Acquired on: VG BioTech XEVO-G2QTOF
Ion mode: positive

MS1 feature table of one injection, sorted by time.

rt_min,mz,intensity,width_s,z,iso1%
8.77,415.261,2.8e2,2,-,-
8.77,188.958,1.9e2,2,-,-
8.77,169.088,1.9e2,2,-,-
8.77,281.243,1.4e2,3,-,-
8.77,186.978,2.7e2,3,-,-
8.78,493.236,1.8e2,4,-,-
8.78,139.989,3.8e2,4,-,-
8.78,188.954,1.3e2,4,-,-
8.79,111.519,3.1e2,5,-,-
8.79,169.085,2.7e2,6,-,-
8.79,163.038,2.4e2,8,-,-
8.79,335.260,1.4e2,7,-,-
8.81,158.959,2.3e2,4,-,-
8.81,169.976,1.3e2,6,-,-
8.82,327.253,3.7e2,5,-,-
8.82,451.153,1.3e2,3,-,-
8.82,382.192,3.8e2,5,2,74
8.82,186.983,2.7e2,5,-,-
8.82,437.265,2.6e2,4,-,-
8.82,532.331,1.6e2,3,-,-
8.82,383.190,1.5e2,1,-,-
8.82,279.231,3.4e2,6,-,-
8.82,160.983,1.7e2,3,-,-
8.83,235.207,5.7e2,4,-,-
8.83,140.994,1.7e2,5,-,-
8.83,91.501,1.6e2,1,-,-
8.83,494.335,1.3e2,1,-,-
8.83,142.122,5.2e2,19,-,-
8.83,527.263,2.3e2,1,-,-
8.83,337.275,2.0e2,2,-,-
8.84,527.256,1.9e2,5,-,-
8.84,471.288,1.9e2,1,-,-
8.85,110.020,2.8e2,1,-,-
8.85,437.270,1.5e2,6,-,-
8.85,267.174,1.5e2,5,-,-
8.85,147.933,1.8e2,3,-,-
8.85,223.985,1.5e2,1,-,-
8.85,279.239,1.4e2,1,-,-
8.86,295.226,2.9e2,2,-,-
8.86,309.246,2.6e2,2,-,-
8.86,153.127,1.8e2,3,-,-
8.86,158.962,1.7e2,1,-,-
8.86,235.204,3.0e2,1,-,-
8.86,297.238,2.0e2,6,-,-
8.86,494.328,2.0e2,2,-,-
8.87,128.110,1.8e2,3,-,-
8.87,469.263,1.3e2,3,-,-
8.88,163.041,2.8e2,5,-,-
8.88,135.080,2.1e2,1,-,-
8.88,158.966,2.0e2,1,-,-
8.88,94.043,1.4e2,2,-,-
8.88,110.021,2.2e2,2,-,-
8.89,186.983,2.6e2,3,-,-
8.89,147.930,1.6e2,6,-,-
8.89,112.518,2.4e2,2,-,-
8.90,297.245,1.9e2,2,-,-
8.90,158.006,2.2e2,2,-,-
8.90,281.247,2.0e2,4,-,-
8.90,90.500,1.7e2,3,-,-
8.90,141.983,1.6e2,2,-,-
8.90,190.954,1.5e2,1,-,-
8.91,169.086,2.9e2,1,-,-
8.91,277.216,2.8e2,6,-,-
8.91,163.036,1.6e2,2,-,-
8.91,158.000,2.0e2,2,-,-
8.91,182.963,1.5e2,3,-,-
8.91,279.240,1.4e2,1,-,-
8.92,156.993,1.6e2,1,-,-
8.92,130.009,1.5e2,3,-,-
8.92,223.985,1.4e2,1,-,-
8.92,169.977,1.4e2,5,-,-
8.92,190.961,1.5e2,2,-,-
8.92,142.125,4.1e2,6,-,-
8.92,130.051,2.8e2,3,-,-
8.92,186.981,2.6e2,2,-,-
8.93,141.985,3.0e2,1,-,-
8.93,281.242,1.8e2,1,-,-
8.93,190.956,1.5e2,1,-,-
8.94,227.200,1.4e2,2,-,-
8.94,148.060,1.6e2,2,-,-
8.94,128.108,1.5e2,2,-,-
8.94,140.994,3.2e2,1,-,-
8.94,279.235,2.5e2,5,-,-
8.95,277.212,2.9e2,2,-,-
8.95,293.206,1.9e2,2,-,-
8.95,224.166,4.4e2,4,-,-
8.95,158.961,3.6e2,4,-,-
8.95,94.044,1.8e2,2,-,-
8.95,153.127,1.7e2,3,-,-
8.96,945.353,4.4e2,4,-,-
8.96,947.354,1.7e2,3,-,-
8.96,337.274,1.8e2,5,-,-
8.99,297.246,2.4e2,3,-,-
8.99,110.018,1.9e2,3,-,-
8.99,156.990,1.8e2,5,-,-
8.99,147.930,1.7e2,3,-,-
8.99,130.048,1.6e2,3,-,-
8.99,382.193,5.0e2,4,2,55
8.99,223.987,2.6e2,4,-,-
8.99,112.520,2.4e2,3,-,-
